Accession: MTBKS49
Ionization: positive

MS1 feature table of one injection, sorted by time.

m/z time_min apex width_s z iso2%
114.958 12.03 3.4e1 15 - -
140.952 12.05 4.3e1 24 - -
149.932 12.06 9.2e1 90 - -
613.414 12.06 5.5e1 4 - -
454.291 12.06 4.9e1 5 - -
245.880 12.06 4.9e1 15 - -
703.299 12.06 3.6e1 5 - -
496.340 12.08 6.8e1 18 - -
149.021 12.08 4.5e1 4 - -
137.967 12.08 3.2e1 4 - -
100.961 12.10 3.9e1 8 - -
703.276 12.13 5.2e1 7 - -
137.965 12.13 4.1e1 10 - -
671.272 12.13 3.7e1 13 - -
653.261 12.13 3.0e1 4 - -
522.247 12.14 4.3e1 15 - -
599.428 12.14 3.9e1 6 1 -
383.254 12.15 3.6e1 6 - -
669.259 12.17 5.1e1 20 - -
599.422 12.17 4.1e1 8 - -
723.220 12.17 3.7e1 4 - -
685.259 12.17 3.3e1 4 - -
691.223 12.18 6.3e1 16 1 -
721.226 12.18 6.2e1 11 - -
709.223 12.18 3.6e1 7 - -
615.410 12.18 3.3e1 5 - -
523.245 12.19 3.4e1 13 - -
141.980 12.19 5.3e1 7 - -
522.252 12.19 3.8e1 3 - -
454.289 12.19 3.6e1 5 - -
686.281 12.19 3.3e1 6 - -
707.220 12.20 6.4e1 15 - -
656.278 12.20 3.9e1 5 - -
409.269 12.20 3.7e1 5 - -
637.264 12.21 9.3e1 12 - -
427.208 12.21 4.9e1 10 - -
616.417 12.21 3.0e1 8 - -
277.179 12.22 4.3e1 12 - -
685.268 12.22 3.3e1 5 - -
154.967 12.23 4.9e1 31 - -
297.076 12.23 3.0e1 5 - -
689.214 12.24 6.0e1 3 - -
599.431 12.24 5.2e1 8 - -
722.237 12.24 3.2e1 3 - -
701.267 12.24 4.7e1 9 - -
705.237 12.24 4.7e1 5 - -
383.260 12.24 3.4e1 6 - -
108.906 12.25 3.2e1 11 - -
522.244 12.26 3.7e1 5 - -
186.981 12.27 7.2e1 22 - -
454.293 12.28 3.8e1 4 - -
149.930 12.30 8.2e1 3 - -
497.343 12.30 3.3e1 8 - -
111.520 12.31 7.4e1 3 - -
137.967 12.31 3.7e1 11 - -
672.267 12.32 3.0e1 6 - -
245.882 12.33 4.9e1 10 - -
656.293 12.33 4.1e1 10 - -
571.468 12.33 3.9e1 4 - -
719.280 12.33 3.8e1 8 - -
114.958 12.33 3.7e1 22 - -
219.989 12.34 4.8e1 20 - -
687.282 12.35 4.2e1 12 1 -
631.405 12.35 3.5e1 7 1 -
599.417 12.35 3.4e1 5 - -
637.264 12.36 7.4e1 15 - -
707.231 12.36 6.0e1 3 - -
722.238 12.37 4.1e1 8 - -
691.231 12.38 6.5e1 13 - -
655.278 12.38 5.3e1 4 - -
671.268 12.38 5.2e1 15 1 -
441.204 12.38 4.4e1 8 - -
703.255 12.38 4.3e1 12 - -
645.429 12.38 3.8e1 8 - -
245.880 12.39 4.7e1 6 - -
709.236 12.39 3.1e1 4 - -
638.272 12.40 9.7e1 16 - -
397.379 12.40 4.2e1 5 - -
276.050 12.41 8.5e1 21 - -
100.961 12.42 3.7e1 6 - -
223.985 12.42 3.1e1 12 - -
441.201 12.43 3.0e1 7 2 -
687.271 12.44 4.4e1 5 - -
381.085 12.44 4.2e1 13 - -
656.281 12.44 3.2e1 10 - -
140.995 12.45 1.1e2 8 - -
285.166 12.45 3.7e1 3 - -
147.932 12.46 8.8e1 3 - -
719.269 12.46 3.5e1 8 - -
205.087 12.46 4.5e1 13 - -
137.964 12.46 3.6e1 45 - -
689.238 12.47 7.8e1 3 - -
140.951 12.48 3.5e1 8 - -
186.981 12.49 7.9e1 56 - -
409.269 12.49 6.5e1 6 - -
245.883 12.49 5.0e1 5 - -
705.259 12.49 4.4e1 4 - -
285.172 12.49 3.7e1 6 - -
639.278 12.50 1.2e2 18 - -
408.260 12.51 4.8e1 3 - -
223.988 12.51 3.7e1 10 - -
140.991 12.52 1.2e2 8 - -
383.259 12.52 4.1e1 4 - -
660.226 12.52 3.6e1 7 - -
616.415 12.52 3.2e1 3 - -
675.227 12.52 1.1e2 9 - -
721.228 12.52 6.3e1 16 - -
142.991 12.52 4.6e1 11 - -
686.283 12.52 4.3e1 7 - -
205.083 12.52 4.1e1 5 - -
708.226 12.52 3.8e1 4 - -
693.230 12.52 3.0e1 6 - -
685.250 12.53 3.9e1 8 - -
709.229 12.53 3.3e1 4 - -
284.908 12.53 3.0e1 5 - -
243.883 12.54 1.2e2 63 - -
656.273 12.54 3.9e1 4 - -
655.278 12.56 4.7e1 8 - -
243.885 12.57 1.0e2 14 - -
276.054 12.57 7.1e1 6 - -
441.208 12.57 4.1e1 5 - -
599.421 12.59 4.3e1 13 - -
140.973 12.60 5.0e1 4 - -
489.353 12.60 3.1e1 3 - -
245.879 12.61 5.2e1 30 - -
141.984 12.62 4.9e1 23 - -
410.272 12.62 3.4e1 9 - -
427.206 12.63 3.0e1 12 2 -
409.268 12.64 9.0e1 7 - -
407.257 12.64 4.5e1 11 - -
112.517 12.64 4.3e1 11 - -
640.286 12.64 3.9e1 11 - -
621.272 12.64 3.5e1 3 - -
615.408 12.64 3.3e1 10 - -
285.173 12.64 3.3e1 4 - -
140.950 12.64 3.1e1 7 - -
279.157 12.65 8.2e1 27 - -
558.389 12.65 4.1e1 9 - -
531.362 12.65 3.3e1 11 - -
489.344 12.65 3.2e1 3 - -
139.988 12.66 8.7e1 76 - -
297.077 12.66 3.8e1 3 - -
441.208 12.66 3.5e1 3 - -
478.204 12.67 9.2e1 27 2 -
479.203 12.67 5.9e1 20 - -
671.270 12.67 4.2e1 10 - -
575.397 12.67 3.3e1 8 1 -
547.365 12.68 7.6e1 11 - -
276.053 12.68 7.2e1 7 - -
381.085 12.68 3.8e1 4 - -
732.404 12.68 3.7e1 12 - -
689.283 12.68 3.3e1 4 - -
383.162 12.68 1.1e2 8 - -
557.384 12.68 7.4e1 16 - -
639.284 12.68 7.3e1 6 - -
726.440 12.68 7.2e1 14 - -
205.086 12.68 5.1e1 10 - -
811.356 12.68 5.0e1 4 - -
285.168 12.68 3.8e1 10 - -
461.325 12.69 5.9e1 24 - -
511.341 12.69 3.7e1 6 - -
645.432 12.69 3.6e1 9 - -
530.355 12.70 9.6e1 25 - -
384.163 12.70 6.3e1 10 2 -
571.473 12.70 4.9e1 36 1 -
479.705 12.70 3.0e1 25 2 -
469.278 12.71 1.2e2 19 - -
383.163 12.71 1.0e2 21 2 -
613.418 12.71 9.9e1 10 - -
408.267 12.71 8.2e1 5 - -
432.200 12.71 5.2e1 15 - -
575.390 12.72 3.3e1 13 - -
658.287 12.73 3.6e1 9 - -
140.954 12.73 3.4e1 5 - -
433.196 12.73 3.1e1 13 - -
638.269 12.74 6.6e1 7 - -
284.911 12.74 3.6e1 11 - -
615.420 12.75 4.9e1 6 - -
140.990 12.76 1.1e2 4 - -
297.073 12.77 4.2e1 5 - -
407.256 12.78 5.0e1 14 - -
672.280 12.78 3.0e1 5 - -
655.272 12.79 6.7e1 12 - -
671.263 12.79 4.4e1 3 - -
142.989 12.79 3.7e1 10 - -
177.054 12.79 6.4e1 97 - -
279.156 12.79 3.4e1 4 - -
613.420 12.80 9.1e1 3 - -
547.359 12.81 6.0e1 4 - -
631.409 12.81 3.3e1 10 - -
738.508 12.81 3.2e1 24 - -
747.370 12.82 3.2e1 5 - -
743.483 12.82 3.0e1 7 - -
557.389 12.83 7.2e1 6 - -
140.993 12.84 8.5e1 4 - -
705.287 12.84 3.6e1 3 - -
615.409 12.85 4.0e1 8 - -
154.967 12.85 3.3e1 5 - -
141.986 12.85 3.5e1 7 - -
617.429 12.85 3.3e1 19 - -
